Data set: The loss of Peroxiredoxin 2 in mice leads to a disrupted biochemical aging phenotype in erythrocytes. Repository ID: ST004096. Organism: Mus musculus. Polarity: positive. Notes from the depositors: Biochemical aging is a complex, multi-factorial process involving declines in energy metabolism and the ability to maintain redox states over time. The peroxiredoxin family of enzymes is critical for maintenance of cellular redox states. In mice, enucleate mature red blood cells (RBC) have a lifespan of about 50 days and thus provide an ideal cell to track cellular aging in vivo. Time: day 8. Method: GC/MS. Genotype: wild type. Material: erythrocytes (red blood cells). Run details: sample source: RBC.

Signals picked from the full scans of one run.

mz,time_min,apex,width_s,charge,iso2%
112.2,7.10,6.9e5,2,1,4
73.0,7.11,7.7e5,3,1,-
147.1,7.12,4.0e5,28,-,-
86.2,7.12,2.6e5,1,1,-
126.1,7.42,9.0e5,1,1,-
207.2,7.68,3.8e5,2,-,-
91.1,7.84,3.3e6,1,-,-
92.1,7.84,3.2e6,1,1,1
190.3,7.84,7.1e5,2,-,-
57.2,7.84,5.1e5,2,-,-
90.4,7.84,4.0e5,1,-,-
105.1,7.84,3.4e5,1,1,-
65.1,7.84,2.8e5,1,-,-
281.1,7.84,8.9e5,1,1,17
147.1,7.84,7.2e5,3,-,-
77.1,7.84,4.0e5,2,-,-
73.0,7.85,2.4e6,1,1,8
73.1,7.89,8.5e5,1,1,-
206.8,7.97,2.6e5,1,-,-
195.4,8.08,6.7e5,1,-,-
196.2,8.09,6.7e6,1,1,4
73.0,8.09,3.5e6,1,1,10
77.1,8.09,4.6e5,1,1,15
194.1,8.09,3.7e5,1,-,-
270.2,8.09,2.9e5,1,-,-
232.2,8.13,5.0e5,1,1,6
156.1,8.16,2.2e6,1,1,4
73.1,8.16,1.7e6,1,1,15
147.1,8.16,7.0e5,2,-,-
72.2,8.16,2.7e5,1,-,-
73.0,8.78,5.6e5,2,-,-
146.8,8.78,2.8e5,3,-,-
142.2,8.81,2.9e5,1,-,-
246.2,8.83,8.0e5,1,1,10
73.1,8.84,8.8e5,2,-,-
147.1,8.84,4.9e5,3,-,-
92.1,9.30,2.7e6,1,1,1
218.2,9.30,6.3e5,1,1,-
105.1,9.30,3.0e5,1,-,-
91.1,9.31,2.3e6,1,-,-
